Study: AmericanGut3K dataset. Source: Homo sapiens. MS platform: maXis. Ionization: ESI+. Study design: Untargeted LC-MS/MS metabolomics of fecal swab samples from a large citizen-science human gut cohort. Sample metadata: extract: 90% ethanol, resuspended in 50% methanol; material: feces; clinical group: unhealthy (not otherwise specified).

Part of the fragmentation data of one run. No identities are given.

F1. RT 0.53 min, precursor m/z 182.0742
big peaks (> 30 %): 136.075 / 165.053
mid-size peaks (10–30 %): 119.048 / 123.043 / 147.040 / 159.970
small peaks (≤ 10 %): 137.080 / 141.960

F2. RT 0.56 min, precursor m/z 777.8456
big peaks (> 30 %): 386.989 / 558.884 / 686.802
mid-size peaks (10–30 %): 313.929 / 331.937 / 386.941 / 531.900 / 541.880 / 559.891 / 644.019
small peaks (≤ 10 %): 297.926 / 397.817 / 404.997 / 441.806 / 540.878 / 542.891 / 560.898 / 687.816

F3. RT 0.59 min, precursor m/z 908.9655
big peaks (> 30 %): 386.983 / 541.883 / 558.889 / 777.860
mid-size peaks (10–30 %): 132.100 / 331.945 / 531.895 / 559.892 / 686.784 / 778.862 / 908.955
small peaks (≤ 10 %): 386.938 / 387.985 / 404.993 / 413.971 / 430.972 / 514.859 / 795.866

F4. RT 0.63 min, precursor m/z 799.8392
big peaks (> 30 %): 622.025 / 799.846
mid-size peaks (10–30 %): 152.038 / 330.908 / 387.982 / 398.816 / 413.971 / 514.409 / 541.903 / 623.036 / 644.016 / 652.256 / 724.029 / 743.349
small peaks (≤ 10 %): 423.823 / 492.974 / 687.804 / 707.051

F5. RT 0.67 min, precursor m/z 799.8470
big peaks (> 30 %): 799.844
mid-size peaks (10–30 %): 507.400 / 622.042 / 644.013 / 778.886
small peaks (≤ 10 %): 176.798 / 182.071 / 260.056 / 301.086 / 361.969 / 386.990 / 412.969 / 508.851 / 559.880 / 562.043 / 671.920 / 725.031 / 727.980

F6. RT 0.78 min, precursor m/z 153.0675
big peaks (> 30 %): 153.064
mid-size peaks (10–30 %): 136.038
small peaks (≤ 10 %): 78.998 / 110.062 / 114.947 / 134.937 / 139.983

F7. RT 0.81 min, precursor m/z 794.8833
big peaks (> 30 %): 331.943 / 558.886 / 777.863
mid-size peaks (10–30 %): 249.866 / 386.989 / 413.964 / 441.807 / 514.864 / 541.878 / 644.003 / 645.015 / 686.790 / 778.727 / 778.871 / 779.862
small peaks (≤ 10 %): 171.097 / 386.949 / 496.841

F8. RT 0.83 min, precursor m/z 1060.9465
big peaks (> 30 %): 152.057 / 284.095
mid-size peaks (10–30 %): 203.042 / 574.868 / 670.929 / 983.369
small peaks (≤ 10 %): 174.034 / 177.082 / 259.008 / 285.100 / 537.712 / 561.194 / 707.878 / 799.828 / 835.165 / 923.967 / 924.847 / 995.719

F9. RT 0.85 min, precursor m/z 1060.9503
big peaks (> 30 %): 152.056 / 284.099
mid-size peaks (10–30 %): 153.060
small peaks (≤ 10 %): 243.023 / 280.123 / 284.167 / 284.181 / 285.094 / 382.862 / 519.895 / 576.295 / 613.801 / 657.802 / 692.045 / 799.841 / 984.834 / 1007.184 / 1058.047

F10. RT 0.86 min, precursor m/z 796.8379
big peaks (> 30 %): 313.932 / 386.984 / 422.811 / 531.903 / 541.885 / 558.880 / 686.796 / 777.864 / 778.869 / 796.829
mid-size peaks (10–30 %): 269.885 / 386.952 / 423.790 / 433.007 / 441.804 / 540.870 / 559.889 / 669.943

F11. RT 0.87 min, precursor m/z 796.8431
big peaks (> 30 %): 386.988 / 531.911 / 541.875 / 558.882 / 777.865 / 796.833
mid-size peaks (10–30 %): 331.937 / 397.815 / 404.991 / 412.966 / 430.974 / 485.826 / 488.444 / 558.806 / 559.887 / 686.812 / 705.962 / 759.840

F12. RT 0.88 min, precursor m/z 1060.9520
big peaks (> 30 %): 152.057 / 284.100
mid-size peaks (10–30 %): 285.109
small peaks (≤ 10 %): 83.993 / 153.060 / 174.039 / 286.103 / 342.920 / 446.840 / 506.851 / 530.424 / 599.984 / 607.960 / 674.486 / 704.869 / 733.799 / 799.886 / 828.281
